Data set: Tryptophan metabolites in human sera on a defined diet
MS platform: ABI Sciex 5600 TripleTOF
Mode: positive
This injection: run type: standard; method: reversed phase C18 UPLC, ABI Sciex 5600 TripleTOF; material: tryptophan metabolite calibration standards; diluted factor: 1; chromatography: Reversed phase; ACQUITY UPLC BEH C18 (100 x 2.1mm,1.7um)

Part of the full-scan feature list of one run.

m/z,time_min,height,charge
153.108,11.81,2.1e2,-
163.092,11.81,2.1e2,-
182.981,11.81,2.0e2,-
191.125,11.81,2.0e2,-
209.103,11.81,2.0e2,-
84.051,11.81,1.9e2,-
95.093,11.81,1.9e2,-
123.092,11.81,1.8e2,-
184.905,11.81,1.8e2,-
169.104,11.81,1.7e2,-
197.140,11.81,1.6e2,-
130.099,11.81,1.5e2,-
111.972,11.81,1.5e2,-
152.087,11.81,1.5e2,-
144.079,11.81,1.5e2,-
188.074,11.81,1.4e2,-
293.171,11.81,1.4e2,-
195.194,11.81,1.3e2,-
185.005,11.81,1.3e2,-
83.946,11.81,1.2e2,-
124.052,11.81,1.2e2,-
121.076,11.81,1.2e2,-
135.129,11.81,1.2e2,-
176.993,11.81,1.2e2,-
83.056,11.81,1.1e2,-
81.944,11.81,1.1e2,-
144.010,11.81,9.8e1,-
121.039,11.81,9.7e1,-
135.057,11.81,9.4e1,-
155.098,11.81,9.3e1,-
93.077,11.81,9.2e1,-
116.081,11.81,8.8e1,-
261.139,11.81,7.7e1,-
192.158,11.81,7.5e1,-
88.083,11.81,6.4e1,-
213.168,11.85,1.9e2,-
265.173,11.85,5.4e1,-
103.084,11.88,2.1e2,-
211.158,11.88,1.8e2,-
170.112,11.88,1.7e2,-
